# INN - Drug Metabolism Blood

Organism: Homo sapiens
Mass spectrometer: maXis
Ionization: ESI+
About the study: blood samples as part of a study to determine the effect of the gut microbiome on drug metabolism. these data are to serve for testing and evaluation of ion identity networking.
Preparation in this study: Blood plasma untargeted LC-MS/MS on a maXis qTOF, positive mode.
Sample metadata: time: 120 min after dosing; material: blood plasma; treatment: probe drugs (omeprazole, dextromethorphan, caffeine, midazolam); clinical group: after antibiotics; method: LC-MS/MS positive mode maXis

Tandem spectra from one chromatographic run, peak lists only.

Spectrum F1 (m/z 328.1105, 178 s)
-----
120.080:7.0
168.103:7.9
182.062:5.0
195.974:8.8
205.103:5.9
217.026:8.1
255.112:6.1
265.070:9.5
270.138:6.5
285.113:10.6
295.127:6.1
314.102:6.8
324.088:11.7
328.108:100.0
-----

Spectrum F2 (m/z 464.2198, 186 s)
-----
123.981:8.7
165.125:8.7
182.092:9.9
197.132:8.4
204.066:8.4
237.137:8.9
269.133:13.8
294.895:9.2
297.123:37.0
326.904:10.2
346.032:11.7
348.975:14.3
366.024:10.5
464.220:100.0
-----

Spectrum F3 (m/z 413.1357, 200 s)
-----
142.938:100.0
160.938:7.2
160.957:9.0
175.140:8.5
201.015:12.7
239.103:8.2
248.228:8.2
254.313:6.2
271.239:9.5
272.026:6.5
330.210:6.2
339.999:7.2
350.908:10.0
369.176:8.0
-----

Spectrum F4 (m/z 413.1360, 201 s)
-----
142.939:100.0
160.952:12.9
211.136:9.2
243.175:6.3
249.924:6.0
254.928:8.5
271.203:4.2
294.203:5.0
297.229:7.3
321.246:5.8
354.655:6.0
368.972:8.7
399.078:6.3
413.131:18.8
-----

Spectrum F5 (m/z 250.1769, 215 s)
-----
83.017:10.7
202.049:8.6
215.129:9.3
242.077:4.9
250.179:100.0
-----

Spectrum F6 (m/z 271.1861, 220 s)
-----
88.078:9.1
151.147:11.8
158.931:13.4
163.126:22.2
186.938:6.9
196.143:13.7
201.050:21.9
203.115:9.1
253.168:10.8
254.111:6.9
271.189:100.0
-----

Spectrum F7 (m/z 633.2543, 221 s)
-----
107.965:3.8
177.036:4.0
255.107:9.3
283.107:6.7
287.143:5.3
299.136:40.0
300.142:6.1
301.108:4.8
327.135:8.9
411.159:5.3
423.145:4.7
427.148:11.0
429.165:9.1
633.256:100.0
-----

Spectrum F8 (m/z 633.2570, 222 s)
-----
148.041:5.4
154.887:6.9
190.083:6.9
203.954:5.1
299.137:35.8
300.142:7.1
302.119:5.0
327.129:12.0
428.149:9.4
429.163:5.1
433.320:6.6
482.265:5.8
577.387:5.2
633.260:100.0
-----

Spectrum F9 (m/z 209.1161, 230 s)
-----
143.997:4.4
153.054:4.6
155.070:5.7
165.128:10.1
209.114:100.0
-----

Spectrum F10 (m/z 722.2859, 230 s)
-----
190.101:8.4
287.138:10.0
288.143:8.1
299.140:100.0
300.147:10.8
407.140:7.9
418.139:40.4
436.158:8.1
549.347:8.6
584.756:10.0
641.956:7.4
663.902:8.9
704.292:16.7
719.304:7.9
-----

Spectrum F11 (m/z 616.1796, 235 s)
-----
177.014:7.1
260.865:8.2
269.936:10.8
301.121:9.3
311.947:9.7
401.808:7.1
438.776:9.3
478.002:10.2
498.143:12.8
533.884:9.3
557.157:31.2
581.106:7.3
614.188:9.5
616.185:100.0
-----

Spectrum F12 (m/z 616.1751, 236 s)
-----
149.015:10.1
155.117:10.7
208.965:10.1
217.020:9.5
229.916:10.4
287.942:14.7
290.929:9.8
374.851:9.8
391.970:12.4
413.982:16.7
476.006:14.7
543.136:13.0
614.173:17.3
616.176:100.0
-----

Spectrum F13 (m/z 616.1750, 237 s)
-----
147.113:5.0
162.917:4.7
272.946:5.7
287.939:4.7
290.926:5.3
299.133:5.1
350.946:5.2
444.001:5.7
481.218:6.0
557.154:12.0
558.010:6.1
601.792:5.1
614.177:11.6
616.177:100.0
-----

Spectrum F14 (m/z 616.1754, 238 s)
-----
187.947:14.2
249.932:8.8
311.948:15.5
331.945:14.2
337.161:9.8
368.096:9.1
393.974:20.2
418.515:9.1
455.984:9.3
528.119:11.9
557.161:28.2
558.166:9.1
614.175:9.8
616.180:100.0
-----

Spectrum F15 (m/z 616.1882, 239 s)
-----
321.024:13.7
322.936:9.0
372.947:7.8
393.061:7.8
393.968:10.3
419.182:7.3
440.171:8.3
477.978:7.3
510.702:9.5
540.000:16.9
557.150:13.9
559.134:8.6
567.202:10.8
616.182:100.0
-----

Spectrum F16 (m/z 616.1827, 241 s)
-----
253.974:9.8
256.863:8.4
269.911:10.3
297.122:8.1
391.963:11.4
412.959:9.8
476.983:9.5
498.146:17.6
525.999:13.8
540.023:9.2
542.281:9.2
557.167:14.1
558.168:13.3
616.174:100.0
-----

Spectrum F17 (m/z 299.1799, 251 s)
-----
80.947:7.4
133.932:4.3
195.138:6.8
254.181:9.7
293.182:8.1
299.184:100.0
-----

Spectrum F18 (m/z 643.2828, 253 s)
-----
185.987:14.5
195.000:14.5
283.015:28.9
327.007:14.5
461.207:12.9
463.214:25.0
464.225:14.5
494.523:14.5
522.247:17.2
586.958:12.1
597.232:13.3
602.921:12.9
641.298:14.5
643.282:100.0
-----

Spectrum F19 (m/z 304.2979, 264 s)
-----
127.112:6.1
194.900:8.3
212.234:25.1
239.114:15.4
253.974:5.5
302.301:6.6
304.294:100.0
-----

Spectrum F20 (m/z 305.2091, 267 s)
-----
80.947:8.1
245.068:8.1
246.990:10.9
252.900:11.7
303.193:5.3
305.209:100.0
-----

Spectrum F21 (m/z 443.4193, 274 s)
-----
120.104:3.5
245.103:5.3
246.965:5.0
295.230:3.4
308.882:3.8
321.873:5.5
324.324:100.0
325.328:31.9
326.336:2.4
358.893:4.4
374.817:2.9
409.241:4.1
443.419:51.5
-----

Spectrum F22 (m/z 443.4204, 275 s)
-----
205.157:6.0
251.125:5.4
265.096:6.6
285.699:5.4
296.328:7.3
324.326:100.0
325.327:12.4
355.908:7.9
359.134:5.6
377.288:5.6
384.843:6.6
384.904:6.0
399.265:6.6
443.422:66.8
-----

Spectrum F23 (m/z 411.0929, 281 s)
-----
80.949:8.2
107.965:10.9
138.052:14.6
157.105:10.6
265.173:9.1
281.203:10.0
355.277:16.4
356.276:9.1
365.235:7.9
369.198:7.3
384.360:7.9
391.324:7.9
409.312:9.7
411.092:100.0
-----

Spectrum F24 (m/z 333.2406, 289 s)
-----
80.946:8.8
143.085:12.0
207.145:8.0
240.274:24.5
260.863:10.0
266.923:5.1
333.239:100.0
-----

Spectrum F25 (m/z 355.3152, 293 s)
-----
79.060:9.4
85.051:12.5
99.060:9.1
114.073:8.8
117.071:10.2
145.098:8.5
186.944:9.4
241.206:9.9
313.295:51.1
314.284:13.9
319.259:8.0
331.303:100.0
332.272:8.5
332.305:21.0
-----

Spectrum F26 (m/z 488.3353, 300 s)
-----
82.945:79.1
151.103:74.4
173.130:74.4
204.144:93.0
223.206:79.1
228.182:76.7
281.251:93.0
305.251:74.4
344.228:79.1
404.375:90.7
413.323:90.7
421.231:74.4
432.356:100.0
471.345:86.0
-----

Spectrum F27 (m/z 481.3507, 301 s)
-----
135.118:7.9
143.100:6.8
203.148:6.1
211.095:8.9
278.967:5.4
279.233:8.1
339.251:12.4
369.281:5.3
370.154:5.8
400.326:5.4
429.333:6.6
434.350:5.3
458.938:5.4
481.349:100.0
-----

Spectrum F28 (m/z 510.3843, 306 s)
-----
121.100:59.1
200.190:35.2
259.172:40.9
281.250:34.3
318.244:39.0
339.249:71.4
344.277:39.0
347.189:36.2
421.231:40.9
472.242:41.9
473.389:47.6
507.303:47.6
507.357:100.0
510.380:82.9
-----

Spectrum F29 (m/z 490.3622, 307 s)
-----
179.139:23.2
203.140:19.0
209.136:23.8
264.229:20.2
265.216:27.4
323.203:22.0
363.061:19.6
371.258:19.6
429.265:28.6
472.258:20.2
475.374:30.3
487.346:100.0
488.344:37.5
490.363:52.4
-----

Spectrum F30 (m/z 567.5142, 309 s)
-----
109.106:15.4
199.029:11.8
253.029:16.1
282.288:23.3
310.310:26.6
311.315:18.0
327.337:24.3
494.084:12.5
508.308:15.1
523.025:13.4
549.517:15.7
565.550:14.1
565.578:17.7
567.518:100.0
-----

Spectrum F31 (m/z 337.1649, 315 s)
-----
167.039:23.5
174.990:28.1
184.989:15.3
185.014:23.5
189.002:17.0
199.001:35.1
211.000:19.3
223.098:18.4
225.040:53.0
239.054:30.0
253.074:15.9
267.090:18.1
335.150:23.8
337.165:100.0
-----

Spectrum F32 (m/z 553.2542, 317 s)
-----
128.112:8.3
165.086:7.1
187.115:7.1
317.804:7.7
361.235:10.3
375.254:6.9
385.258:11.3
420.303:6.9
506.360:7.1
550.388:7.9
550.629:19.7
551.326:14.3
551.628:25.5
553.255:100.0
-----

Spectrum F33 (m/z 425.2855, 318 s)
-----
80.949:6.0
109.104:6.8
170.020:6.6
171.144:6.8
311.218:6.8
331.267:6.0
345.222:7.4
361.305:5.5
377.336:10.1
387.331:6.6
389.335:6.8
405.341:6.0
423.339:7.6
425.288:100.0
-----

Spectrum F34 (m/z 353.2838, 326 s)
-----
77.005:20.0
97.045:10.4
126.971:10.1
129.074:22.3
131.087:12.2
149.097:14.2
169.140:9.9
184.984:11.0
193.059:11.0
195.066:12.2
201.163:9.9
227.220:15.4
313.293:32.5
331.302:100.0
-----

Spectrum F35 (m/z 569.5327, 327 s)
-----
123.115:3.1
283.278:3.8
311.308:3.3
317.250:5.8
327.331:3.3
533.454:3.6
535.348:3.0
549.441:3.5
551.520:9.2
552.515:6.4
566.558:2.7
567.365:3.7
567.399:4.8
569.532:100.0
-----

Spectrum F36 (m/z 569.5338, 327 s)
-----
177.023:9.2
179.104:8.3
283.276:11.6
295.285:9.2
297.246:9.6
331.309:12.8
353.283:10.3
371.297:8.7
375.345:10.7
522.393:10.7
528.313:9.4
535.343:12.8
566.577:13.0
569.535:100.0
-----

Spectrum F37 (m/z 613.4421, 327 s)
-----
162.908:6.6
166.092:7.8
189.111:7.3
221.107:7.1
235.231:6.3
279.229:12.9
335.211:6.3
579.434:6.4
581.395:6.9
593.531:15.6
600.164:8.0
610.581:6.4
611.422:12.4
613.436:100.0
-----

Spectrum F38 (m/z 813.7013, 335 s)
-----
86.096:4.9
184.072:100.0
185.076:14.0
400.983:5.7
424.292:4.6
445.330:5.0
452.726:5.2
531.136:4.9
612.001:4.5
682.512:4.3
687.305:5.5
721.069:4.6
787.283:5.3
811.679:18.1
-----

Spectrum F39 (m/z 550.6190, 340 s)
-----
147.115:56.3
203.033:43.7
233.227:41.2
243.216:53.7
253.046:41.2
271.105:45.0
307.266:57.5
337.176:52.5
400.389:67.5
419.773:100.0
508.296:46.3
515.459:43.7
547.214:46.3
547.455:42.5
-----

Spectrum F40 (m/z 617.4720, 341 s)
-----
269.933:3.3
279.226:2.6
301.211:1.8
336.220:2.1
337.232:6.4
339.243:3.2
381.291:2.0
411.318:1.9
415.976:2.3
539.996:3.9
615.366:4.1
615.459:74.3
615.587:2.6
617.475:100.0
-----

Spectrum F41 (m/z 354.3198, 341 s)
-----
85.046:10.4
113.077:6.9
147.083:7.8
213.198:9.2
289.247:7.8
295.278:18.4
313.290:29.4
314.295:8.6
331.216:7.5
331.304:100.0
332.300:23.1
333.303:7.2
349.312:7.5
354.319:51.6
-----

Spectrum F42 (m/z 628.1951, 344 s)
-----
207.028:13.9
223.063:76.2
225.039:16.8
266.997:16.6
281.054:12.4
331.101:18.1
355.073:78.4
356.068:18.2
357.063:12.3
371.100:100.0
372.101:39.7
374.092:15.0
429.097:14.0
445.117:13.6
-----

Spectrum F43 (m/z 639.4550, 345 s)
-----
121.013:10.9
140.069:7.1
260.133:9.4
299.137:6.7
338.115:6.9
359.217:19.0
361.233:28.3
636.146:11.7
636.514:8.0
637.380:14.7
637.433:15.9
637.478:12.3
637.516:8.8
639.451:100.0
-----

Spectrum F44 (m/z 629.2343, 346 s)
-----
223.061:6.1
239.089:5.4
283.105:4.2
297.107:4.2
331.104:100.0
332.105:29.2
333.113:4.3
343.102:39.6
344.107:6.7
371.096:12.3
546.381:3.8
585.484:4.1
627.422:5.3
629.235:51.5
-----

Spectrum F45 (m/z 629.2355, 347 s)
-----
331.102:100.0
332.108:19.5
343.103:40.5
344.110:5.1
345.120:4.4
357.062:2.9
363.199:3.2
391.197:3.8
391.290:3.8
393.206:2.9
445.136:2.9
627.292:2.9
627.422:2.9
629.230:58.1
-----

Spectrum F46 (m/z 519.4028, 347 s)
-----
209.149:4.5
233.191:5.9
237.142:8.0
239.161:100.0
240.166:6.8
264.952:3.9
303.228:24.2
371.691:5.2
412.031:4.5
417.028:4.1
429.390:7.3
459.381:10.2
517.390:11.2
519.404:51.1
-----

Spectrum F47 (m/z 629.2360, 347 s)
-----
213.997:5.4
223.061:7.4
269.002:5.0
276.128:5.3
301.054:6.2
331.102:100.0
331.232:5.5
332.105:31.1
343.100:46.6
344.107:13.6
355.068:17.9
626.424:5.7
627.515:6.3
629.234:42.2
-----

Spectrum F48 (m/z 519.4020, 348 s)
-----
80.947:7.5
237.140:10.0
239.122:9.1
239.161:100.0
240.163:9.3
303.225:36.9
319.253:8.4
330.840:6.9
345.322:8.9
391.358:7.6
503.403:18.5
516.420:7.1
517.341:8.2
519.405:97.3
-----

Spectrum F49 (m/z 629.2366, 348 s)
-----
95.088:9.6
141.130:10.2
160.917:9.6
174.992:9.6
199.021:9.6
223.063:9.1
271.085:9.4
301.216:10.2
331.102:100.0
332.112:18.8
343.096:15.2
356.075:9.1
611.348:9.6
629.233:34.0
-----

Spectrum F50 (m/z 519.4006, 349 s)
-----
89.058:9.5
190.901:13.6
235.159:9.2
237.144:13.9
237.183:10.9
239.160:100.0
240.162:18.0
294.209:9.2
303.235:42.8
417.362:9.7
485.350:10.5
499.456:11.2
517.276:9.5
519.400:82.7
-----

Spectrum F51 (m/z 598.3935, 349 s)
-----
139.107:38.3
203.125:26.4
279.234:79.8
391.354:47.9
405.371:51.4
435.348:41.2
559.484:54.0
560.478:38.1
561.488:35.0
577.480:100.0
578.492:30.0
579.501:30.7
595.474:31.9
598.396:35.0
-----

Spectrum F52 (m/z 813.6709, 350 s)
-----
184.072:100.0
185.079:16.1
186.079:5.3
361.227:3.5
367.118:3.4
444.351:3.5
472.325:4.1
591.459:3.4
609.353:3.6
610.224:4.6
625.033:3.9
795.691:3.9
811.667:8.2
813.683:17.4
-----

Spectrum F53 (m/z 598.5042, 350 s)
-----
139.111:34.5
185.122:25.1
279.230:25.1
282.250:25.7
299.256:30.9
391.356:25.1
405.372:47.1
419.354:41.0
435.346:34.3
559.465:63.3
560.487:25.7
577.481:100.0
578.486:30.0
596.423:29.1
-----

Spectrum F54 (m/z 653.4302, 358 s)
-----
215.060:10.2
220.024:11.5
247.043:8.9
250.886:8.5
257.138:8.5
371.172:12.5
373.191:17.6
375.185:9.8
389.183:34.2
391.194:100.0
392.197:32.9
393.188:23.6
394.203:21.7
653.425:38.4
-----

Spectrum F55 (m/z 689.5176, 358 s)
-----
172.008:15.3
275.872:13.2
286.862:11.2
376.119:12.1
393.195:12.4
619.482:11.5
644.415:15.0
646.422:32.6
647.438:11.8
653.425:10.9
654.442:12.9
687.446:14.4
687.504:17.1
689.519:100.0
-----

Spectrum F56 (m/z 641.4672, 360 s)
-----
80.954:9.5
84.023:8.8
89.062:8.8
256.039:7.9
281.246:8.6
283.253:9.2
294.943:7.9
361.238:34.2
362.235:20.9
606.385:8.1
638.607:8.1
639.402:10.6
639.448:17.3
641.476:100.0
-----

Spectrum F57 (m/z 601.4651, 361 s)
-----
107.966:9.5
149.136:8.2
225.149:11.8
281.247:11.3
282.256:8.7
318.210:8.2
391.060:9.2
435.258:9.2
562.492:9.2
563.498:8.5
582.457:9.0
598.456:21.5
599.462:37.7
601.472:100.0
-----

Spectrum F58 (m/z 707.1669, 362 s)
-----
173.156:3.7
281.298:3.7
355.059:3.0
361.021:3.6
371.100:5.7
372.094:3.6
373.087:5.9
430.085:3.0
431.094:5.7
445.118:4.9
446.118:7.7
447.123:4.3
518.768:2.8
707.171:100.0
-----

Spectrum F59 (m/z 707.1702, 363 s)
-----
209.029:1.5
300.065:2.2
355.066:5.1
358.067:3.6
359.033:2.5
371.057:1.6
371.102:2.2
373.102:2.1
374.099:5.5
431.085:1.6
446.115:2.2
650.067:2.7
650.789:1.6
707.172:100.0
-----

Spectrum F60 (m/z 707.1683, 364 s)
-----
225.055:3.7
259.126:2.2
297.075:2.5
300.063:4.1
341.029:2.2
355.070:5.7
372.097:4.8
373.098:6.2
374.095:2.9
429.076:2.2
430.087:3.0
449.144:3.3
693.854:2.6
707.172:100.0
-----
